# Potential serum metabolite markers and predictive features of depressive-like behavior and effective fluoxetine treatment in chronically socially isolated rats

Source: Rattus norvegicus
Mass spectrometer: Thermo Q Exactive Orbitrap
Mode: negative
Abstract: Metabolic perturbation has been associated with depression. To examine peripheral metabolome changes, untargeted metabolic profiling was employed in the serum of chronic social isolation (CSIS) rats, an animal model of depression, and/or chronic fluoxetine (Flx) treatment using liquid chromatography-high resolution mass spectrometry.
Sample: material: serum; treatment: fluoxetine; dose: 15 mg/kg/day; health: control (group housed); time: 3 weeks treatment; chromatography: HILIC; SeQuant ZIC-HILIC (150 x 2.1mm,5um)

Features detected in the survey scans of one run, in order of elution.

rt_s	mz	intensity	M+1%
573	131.0725	1.5e5	-
573	83.0142	9.9e4	-
573	102.9579	7.1e4	-
576	215.0507	5.2e5	-
576	165.0413	4.6e5	-
576	246.9915	4.2e5	-
576	85.0299	3.9e5	-
576	217.0161	3.9e5	-
576	99.0097	2.4e5	-
576	230.9976	2.0e5	-
576	216.9472	1.3e5	-
576	155.0127	1.0e5	-
576	150.0498	9.8e4	-
576	115.0050	6.7e4	-
576	122.0261	6.2e4	-
579	75.0089	3.9e5	-
579	147.0311	3.1e5	-
579	175.0255	3.0e5	-
579	328.1168	2.8e5	-
579	128.0366	2.8e5	-
579	96.9230	1.1e5	-
579	71.0127	1.1e5	-
582	247.0399	3.5e5	-
582	82.9545	3.1e5	-
582	163.0258	7.6e4	-
585	245.1140	2.1e5	-
585	349.0020	1.5e5	-
585	421.5115	1.1e5	-
589	411.1231	2.7e5	-
589	595.4974	1.7e5	-
589	694.6681	1.5e5	-
589	552.0221	8.1e4	-
589	692.6716	7.8e4	-
592	460.9922	5.3e5	-
592	409.9861	5.2e5	-
592	357.9814	4.1e5	-
592	407.9892	4.0e5	-
592	382.4860	3.8e5	-
592	436.4876	3.5e5	-
592	489.4908	3.4e5	-
592	358.9799	3.2e5	-
592	257.0548	3.1e5	-
592	461.9906	3.1e5	-
592	383.4846	2.9e5	-
592	597.4946	2.8e5	-
592	437.4857	2.7e5	-
592	410.9837	2.7e5	-
592	622.9986	2.6e5	-
592	411.9833	2.6e5	-
592	488.4921	2.6e5	-
592	838.0077	2.5e5	-
592	596.4958	2.4e5	-
592	598.4925	2.4e5	60
592	570.9930	2.3e5	41
592	695.9989	2.1e5	-
592	353.9870	2.0e5	-
592	696.6643	1.9e5	-
592	435.4881	1.8e5	-
592	694.0020	1.8e5	-
592	492.4867	1.7e5	-
592	514.9936	1.7e5	-
592	352.9887	1.6e5	-
592	276.4792	1.6e5	-
592	594.4982	1.6e5	-
592	568.9957	1.5e5	-
592	519.9865	1.5e5	-
592	487.4931	1.5e5	-
592	621.0013	1.5e5	-
592	385.4819	1.4e5	-
592	458.9953	1.4e5	-
592	434.4907	1.3e5	-
592	553.0206	1.3e5	-
592	783.0067	1.2e5	78
592	446.0155	1.1e5	-
592	359.9786	1.0e5	-
592	782.0093	1.0e5	-
592	393.0129	9.8e4	-
592	394.0112	9.8e4	-
592	445.0170	9.7e4	-
592	465.9841	9.7e4	-
592	732.0013	9.7e4	-
592	836.6786	8.4e4	161
592	593.5000	8.2e4	-
592	759.4998	7.4e4	-
592	499.0188	6.3e4	-
592	587.3286	6.0e4	-
592	445.3220	4.9e4	-
592	502.0138	4.7e4	-
595	108.9212	4.9e5	-
595	106.9240	4.7e5	-
595	139.9858	4.3e5	-
595	515.9923	4.3e5	43
595	259.8159	4.2e5	-
595	299.9855	4.2e5	-
595	74.9404	4.1e5	-
595	305.9766	3.4e5	-
595	331.4800	3.3e5	-
595	219.8460	2.9e5	-
595	419.5144	2.4e5	-
595	203.7996	2.2e5	-
